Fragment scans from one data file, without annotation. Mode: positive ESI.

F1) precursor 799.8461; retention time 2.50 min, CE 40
strong (>30%): 259.0718 385.9762 413.9716
medium (5-30%): 74.0601 174.0553 300.9607 342.9715 344.9498 357.9215 358.9290 412.9637
weak (<5%): 138.0551 287.0674 431.9821

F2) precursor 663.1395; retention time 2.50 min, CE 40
strong (>30%): 167.0318
medium (5-30%): 178.2280 185.0300 199.0215 227.0411 247.0453 293.0506 298.0239 299.0273 311.0617 343.0647
weak (<5%): 103.0746 255.0349 517.0529

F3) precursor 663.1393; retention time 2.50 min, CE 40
strong (>30%): 167.0320
medium (5-30%): 199.0214 227.0396 247.0454 256.0130 262.9974 264.1121 293.0505 298.0233 311.0618 343.0643 360.0243 390.4511 422.8712

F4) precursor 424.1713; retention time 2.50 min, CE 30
strong (>30%): 120.0789 166.0847
medium (5-30%): 100.0737 156.0793 169.1320 183.0901 245.0909 258.1119 286.1181
weak (<5%): 84.0423 121.0823 149.0578 167.0881 249.1223

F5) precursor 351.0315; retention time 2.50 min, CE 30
strong (>30%): 186.0213
medium (5-30%): 110.0592 120.0105 136.0385 140.0156 142.0313 154.0490 158.0263 173.0702 174.0735 188.0369
weak (<5%): 187.0251 230.0112 271.0120

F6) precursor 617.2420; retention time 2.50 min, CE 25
strong (>30%): 187.0716 189.0872
medium (5-30%): 159.0766 225.0872 300.1193 383.1564 411.1513 429.1617
weak (<5%): 102.0552 141.0660 170.0450 254.1140

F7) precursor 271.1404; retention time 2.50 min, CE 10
strong (>30%): 271.1406
weak (<5%): 139.0504

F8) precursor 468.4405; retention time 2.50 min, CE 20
strong (>30%): 408.4082 417.4134 438.4244
medium (5-30%): 61.0398 358.8922 399.4029 408.9097 417.9149 426.4187 438.9258
weak (<5%): 174.0076 349.8864 426.9207

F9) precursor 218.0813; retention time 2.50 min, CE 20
strong (>30%): 218.0814

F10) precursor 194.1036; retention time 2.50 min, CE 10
strong (>30%): 194.1036
weak (<5%): 193.0975

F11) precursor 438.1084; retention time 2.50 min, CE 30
strong (>30%): 114.0664

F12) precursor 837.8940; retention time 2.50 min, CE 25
strong (>30%): 74.0598 386.9836 531.8989 558.8860
medium (5-30%): 386.9481 404.9940 413.9707 430.9736 485.8327 487.0238 540.8752 541.8833
weak (<5%): 432.9892

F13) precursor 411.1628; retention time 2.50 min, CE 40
strong (>30%): 112.0508

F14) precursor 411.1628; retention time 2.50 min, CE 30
strong (>30%): 112.0508

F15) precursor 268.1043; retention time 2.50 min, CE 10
strong (>30%): 136.0620 268.1044

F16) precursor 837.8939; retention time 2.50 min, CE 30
strong (>30%): 74.0597 386.9475 386.9834 413.9706 430.9733 541.8829 558.8858
medium (5-30%): 399.9915 404.9942 485.8326 487.0233 496.8490 531.8986 540.8754

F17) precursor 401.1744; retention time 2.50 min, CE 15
strong (>30%): 401.1743
medium (5-30%): 221.0809
weak (<5%): 229.1181 360.0241 377.9971

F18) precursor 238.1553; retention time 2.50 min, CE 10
strong (>30%): 238.1553
weak (<5%): 193.1338

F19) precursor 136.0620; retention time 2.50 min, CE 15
strong (>30%): 136.0620

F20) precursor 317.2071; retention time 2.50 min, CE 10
strong (>30%): 317.2071
weak (<5%): 100.0755 173.0419 174.0452 227.0849 228.0883 258.1334 276.0393

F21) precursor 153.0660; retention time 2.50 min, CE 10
strong (>30%): 153.0661
weak (<5%): 153.1021

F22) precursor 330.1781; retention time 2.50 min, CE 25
strong (>30%): 114.0666
medium (5-30%): 117.0853 227.0481
weak (<5%): 154.0864 330.1753

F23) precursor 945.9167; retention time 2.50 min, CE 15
strong (>30%): 169.0610
medium (5-30%): 74.0603 558.8864

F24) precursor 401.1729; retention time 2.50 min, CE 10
strong (>30%): 401.1731
weak (<5%): 281.1602 342.1486 357.1806 360.0255 377.9981

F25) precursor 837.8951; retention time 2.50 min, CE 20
strong (>30%): 74.0603 558.8863
medium (5-30%): 430.9740 531.8992 541.8836 686.7985
weak (<5%): 413.9712 631.9394

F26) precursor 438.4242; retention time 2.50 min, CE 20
strong (>30%): 114.0665
medium (5-30%): 174.0077 358.8923 408.4086
weak (<5%): 192.0184 417.4136

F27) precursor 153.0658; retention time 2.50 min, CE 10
strong (>30%): 153.0659
weak (<5%): 152.0707

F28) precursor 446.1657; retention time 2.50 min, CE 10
strong (>30%): 166.0853
medium (5-30%): 167.0887
weak (<5%): 120.0797 327.0793

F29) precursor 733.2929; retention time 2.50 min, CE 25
strong (>30%): 247.1070 367.1494
medium (5-30%): 205.0965 229.0965 230.0805 271.1070 276.1222 331.1284 332.1123 349.1388 350.1223 366.0353 367.0383 368.1526

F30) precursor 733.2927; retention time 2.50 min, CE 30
strong (>30%): 229.0964 230.0805 247.1070 367.1494
medium (5-30%): 144.0800 188.0699 202.0854 205.0964 276.1223 331.1282 332.1123 349.1388 350.1226 366.0355

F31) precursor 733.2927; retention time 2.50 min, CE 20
strong (>30%): 367.1494
medium (5-30%): 247.1070 366.0354 368.1527
weak (<5%): 229.0965 349.1389 367.0384

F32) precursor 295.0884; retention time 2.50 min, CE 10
strong (>30%): 295.0883
weak (<5%): 294.9904 295.2265

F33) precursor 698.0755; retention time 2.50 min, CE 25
strong (>30%): 346.0104
medium (5-30%): 261.9887 297.9887 327.9997 345.0124 378.0003 522.0431
weak (<5%): 201.9674 219.9774 281.9934 377.0019

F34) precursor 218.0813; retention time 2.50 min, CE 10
strong (>30%): 218.0814
weak (<5%): 218.1387

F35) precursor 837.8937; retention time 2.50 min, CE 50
strong (>30%): 331.9411 386.9832
medium (5-30%): 74.0596 259.0348 259.0709 260.0787 277.0814 285.9358 295.0921 313.9306 368.9727 422.8118 438.8433 441.8067

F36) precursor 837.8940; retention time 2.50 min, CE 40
strong (>30%): 386.9841
medium (5-30%): 74.0603 260.0796 295.0928 331.9419 386.9483 404.9948 413.9710 422.8127 439.8522 441.8075 496.8494 541.8837 558.8860

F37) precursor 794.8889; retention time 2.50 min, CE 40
strong (>30%): 386.9841
medium (5-30%): 74.0602 260.0796 295.0928 330.9211 331.9418 386.9484 404.9944 413.9711 422.8125 441.8070 496.8499 541.8836 558.8864

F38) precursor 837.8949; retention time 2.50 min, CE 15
strong (>30%): 74.0603 558.8864
medium (5-30%): 686.8007 777.8633
weak (<5%): 524.0542 531.8994

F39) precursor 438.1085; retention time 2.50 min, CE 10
strong (>30%): 438.1079
medium (5-30%): 114.0664 408.4079 417.4132 426.4186
weak (<5%): 61.0397 399.4021 408.9095 417.9149

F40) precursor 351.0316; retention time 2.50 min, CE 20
strong (>30%): 186.0212
medium (5-30%): 120.0104 154.0490 173.0701 174.0733 188.0368 261.0359 271.0120 307.0413
weak (<5%): 110.0590 177.9983 187.0248 201.1227 230.0113

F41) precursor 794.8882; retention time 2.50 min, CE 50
strong (>30%): 331.9412 386.9833
medium (5-30%): 74.0598 259.0711 260.0790 277.0819 285.9361 295.0923 313.9309 368.9731 422.8121 438.8435 439.8520 441.8071

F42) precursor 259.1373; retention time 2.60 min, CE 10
strong (>30%): 114.0655
weak (<5%): 180.1004

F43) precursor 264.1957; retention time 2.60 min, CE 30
strong (>30%): 58.0639
weak (<5%): 130.0491

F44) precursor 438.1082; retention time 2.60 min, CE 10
strong (>30%): 438.1073
medium (5-30%): 114.0663
weak (<5%): 77.0740 176.0963 208.1512 248.0652 378.0434 389.2019 404.3228 409.4443 420.0443

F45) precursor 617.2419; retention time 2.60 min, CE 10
strong (>30%): 617.2411
medium (5-30%): 101.1271 139.0342 189.0867 300.2433 411.1508 432.5174 478.2931 484.8105 508.2550 537.0255
weak (<5%): 110.0711 212.1918 544.2456

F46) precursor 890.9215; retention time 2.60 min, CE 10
strong (>30%): 114.0665

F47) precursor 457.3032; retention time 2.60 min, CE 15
strong (>30%): 229.1551
medium (5-30%): 457.3071

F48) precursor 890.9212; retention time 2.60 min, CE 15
strong (>30%): 114.0665

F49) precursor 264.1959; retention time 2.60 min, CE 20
strong (>30%): 58.0640
medium (5-30%): 264.1957
weak (<5%): 130.0491 163.0020

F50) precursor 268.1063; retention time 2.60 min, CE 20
strong (>30%): 136.0621
medium (5-30%): 121.0400 226.1312 268.1045
weak (<5%): 205.1340 208.0143 244.9451

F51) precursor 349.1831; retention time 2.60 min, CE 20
strong (>30%): 349.1835
weak (<5%): 84.0807 173.0706 227.0520 268.9754 285.0145 287.0112 288.9852 303.0161 303.0465 306.9956 321.0260 322.0248 331.1404

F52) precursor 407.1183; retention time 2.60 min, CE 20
strong (>30%): 231.0845 407.1168
medium (5-30%): 178.2252 242.9915
weak (<5%): 389.0152

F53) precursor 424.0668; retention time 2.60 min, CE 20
strong (>30%): 187.0027 205.0133 214.9977 233.0083 266.0455 322.0235
medium (5-30%): 195.0080 248.0345 275.0192 276.0180 294.0287 304.0130 308.0556 383.0056

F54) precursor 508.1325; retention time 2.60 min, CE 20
strong (>30%): 183.0516 326.0874
medium (5-30%): 150.1920 278.9159 299.0000 328.8723 374.0396 427.1709 448.2685 473.4191
weak (<5%): 71.9208 131.0250 144.1117 267.9523

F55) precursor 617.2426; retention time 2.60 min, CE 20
strong (>30%): 187.0717 189.0875
medium (5-30%): 63.9185 77.9392 138.0946 237.1803 309.0277 315.9532 352.3090 383.1584 411.1511 421.3715 429.1628 617.2438

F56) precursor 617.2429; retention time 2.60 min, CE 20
strong (>30%): 187.0720 189.0874 411.1525
medium (5-30%): 196.1216 250.1837 290.0138 383.1579 429.1622 617.2437
weak (<5%): 63.8884 152.8150 302.0135 424.0945 596.8030

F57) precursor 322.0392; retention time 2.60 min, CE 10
strong (>30%): 322.0392
weak (<5%): 145.0497 146.0531 150.0586 152.0319 192.9965 258.0607 276.0713 304.0964

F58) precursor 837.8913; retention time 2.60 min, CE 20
strong (>30%): 74.0603 558.8862
medium (5-30%): 430.9731 531.8984 541.8838 686.8000
weak (<5%): 62.9835 142.1738 151.1342 485.8338 487.0245 568.4285 631.9407 762.2841

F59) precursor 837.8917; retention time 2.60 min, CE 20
strong (>30%): 74.0603 558.8862
medium (5-30%): 430.9745 487.0266 531.8989 541.8839 686.8013
weak (<5%): 129.9930 233.2763 322.1914 413.9730 432.9911 681.2695 797.4172

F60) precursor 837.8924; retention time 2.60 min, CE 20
strong (>30%): 74.0602 558.8859
medium (5-30%): 178.2253 430.9730 531.8995 541.8833 686.7976
weak (<5%): 133.9109 316.7575 384.9688 413.9706 490.2011 606.6847 693.8223

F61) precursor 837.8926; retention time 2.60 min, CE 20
strong (>30%): 74.0602 558.8862
medium (5-30%): 51.9162 135.9116 430.9743 531.9002 541.8860 558.9343 686.7988 726.2162 734.7264 762.8837
weak (<5%): 615.7649 737.8563

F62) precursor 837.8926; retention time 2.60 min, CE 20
strong (>30%): 74.0602 558.8860
medium (5-30%): 413.9712 430.9728 531.9000 541.8832 686.7986
weak (<5%): 167.9316 487.0229

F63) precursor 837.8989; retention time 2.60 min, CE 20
strong (>30%): 74.0603 558.8865
medium (5-30%): 178.2256 430.9736 531.8984 541.8811 686.7997
weak (<5%): 56.0495 277.7767 413.9709 456.8266 467.9817 485.8349 634.2419

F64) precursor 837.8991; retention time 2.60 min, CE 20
strong (>30%): 74.0603 558.8866
medium (5-30%): 430.9728 531.8999 541.8856 686.7990
weak (<5%): 184.8474 364.4384 413.9719 487.7868 505.2316 540.8760 615.2667 658.5075

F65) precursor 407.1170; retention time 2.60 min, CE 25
strong (>30%): 231.0841 407.1164
medium (5-30%): 389.0574
weak (<5%): 81.0700 245.0629 259.0126

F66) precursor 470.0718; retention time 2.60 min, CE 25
strong (>30%): 187.0024 214.9973 233.0082 252.0174 260.9915 266.0452 276.0174 294.0280 322.0232 358.1108 410.0401
medium (5-30%): 205.0131 248.0343 304.0120

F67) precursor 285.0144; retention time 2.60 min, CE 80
strong (>30%): 56.9649 84.9599
medium (5-30%): 102.9705 116.9660 123.9819 135.0302 136.0333 141.9927
weak (<5%): 79.0544 81.0698 90.9476 97.9912 120.9810 186.0185

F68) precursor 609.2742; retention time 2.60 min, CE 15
strong (>30%): 609.2733
medium (5-30%): 323.3560 426.9885 427.0248 444.9977 463.0361 542.5012 549.3871 603.5528
weak (<5%): 82.8689 172.9795 212.9632

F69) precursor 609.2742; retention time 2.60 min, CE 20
strong (>30%): 609.2741
medium (5-30%): 178.2262 433.0775 600.2682
weak (<5%): 134.0719 138.1606 193.0455 215.7505 273.9337 280.0246 296.1216 393.9973 412.3286 523.0266

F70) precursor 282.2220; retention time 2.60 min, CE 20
strong (>30%): 282.2219
weak (<5%): 150.0777

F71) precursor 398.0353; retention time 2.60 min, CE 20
strong (>30%): 294.0143 338.0040 356.0146
medium (5-30%): 136.0620 178.2248 222.0762 226.9720 312.0244 355.9549 398.0384
weak (<5%): 204.0001 208.9618 222.1125 337.9456

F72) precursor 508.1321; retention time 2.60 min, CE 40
strong (>30%): 150.0552 183.0513
medium (5-30%): 200.9689 215.1722 314.1125 326.0872 504.2270
weak (<5%): 64.0159 441.9538 474.5616

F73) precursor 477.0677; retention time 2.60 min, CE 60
strong (>30%): 142.0176 146.9788 160.0282
medium (5-30%): 56.9649 116.0020 124.0071 128.9683 134.0126 164.9894 178.0388 214.0210
weak (<5%): 97.9914 115.0068 186.0074

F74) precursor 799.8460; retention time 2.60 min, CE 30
strong (>30%): 413.9714
medium (5-30%): 412.9637 431.9825
weak (<5%): 74.0601 300.9604 385.9767

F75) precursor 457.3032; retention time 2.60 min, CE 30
strong (>30%): 229.1552

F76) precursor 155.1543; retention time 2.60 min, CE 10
strong (>30%): 155.1543
weak (<5%): 73.0760 113.9638

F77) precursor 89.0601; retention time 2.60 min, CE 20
strong (>30%): 56.9650 61.0399 68.0078 77.0131 86.0184
medium (5-30%): 60.9579 72.0446 84.0209
weak (<5%): 59.0024 63.0231 74.9756 89.0599

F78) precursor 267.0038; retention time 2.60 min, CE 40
strong (>30%): 84.9599 214.0137 257.0195
medium (5-30%): 56.9649 97.9915 102.9705 116.0020 120.9810 168.0084 186.0189 196.0031 204.0293 232.0241 239.0090

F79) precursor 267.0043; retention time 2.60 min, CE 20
strong (>30%): 257.0199
medium (5-30%): 84.9600 102.9706 120.9811 207.0179 225.1278 239.0094 267.0045
weak (<5%): 85.0649 89.0599 133.0860 223.9981 242.0091 250.0576

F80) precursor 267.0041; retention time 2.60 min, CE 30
strong (>30%): 84.9599 257.0197
medium (5-30%): 56.9649 102.9705 120.9811 214.0141 232.0246 239.0093
weak (<5%): 220.9991 225.1277 242.0090

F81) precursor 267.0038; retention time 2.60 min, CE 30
strong (>30%): 84.9599 257.0195
medium (5-30%): 102.9704 120.9810 196.0030 214.0137 239.0090
weak (<5%): 225.1275

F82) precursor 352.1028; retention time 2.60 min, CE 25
strong (>30%): 176.0706

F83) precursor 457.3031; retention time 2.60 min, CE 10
strong (>30%): 229.1551 457.3035

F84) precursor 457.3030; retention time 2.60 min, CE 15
strong (>30%): 229.1550
medium (5-30%): 457.3057

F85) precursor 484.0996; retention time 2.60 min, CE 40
strong (>30%): 187.0030 205.0136 294.0291
medium (5-30%): 116.9974 135.0081 144.9811 159.0081 162.9918 214.9980 224.0235 233.0087 248.0353 266.0462 276.0186

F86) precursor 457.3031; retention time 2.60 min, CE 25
strong (>30%): 229.1552

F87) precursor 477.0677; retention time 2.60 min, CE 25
strong (>30%): 227.0705 232.0316 245.0811 271.0603 299.0739 387.0534
medium (5-30%): 214.0212 250.0422 253.0498 294.0320 297.0395 315.0502 343.0627 361.0744

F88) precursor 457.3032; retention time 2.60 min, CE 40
strong (>30%): 229.1551

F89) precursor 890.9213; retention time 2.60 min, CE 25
strong (>30%): 114.0665

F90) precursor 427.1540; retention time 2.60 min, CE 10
strong (>30%): 290.1390 427.1538
medium (5-30%): 409.1423
weak (<5%): 269.2113

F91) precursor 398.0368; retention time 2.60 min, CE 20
strong (>30%): 226.9724 294.0147 356.0149
medium (5-30%): 136.0621 208.9620 222.0111 244.9833 312.0253 338.0045
weak (<5%): 204.0006 222.0764 355.9559

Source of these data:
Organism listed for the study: Homo sapiens
Study: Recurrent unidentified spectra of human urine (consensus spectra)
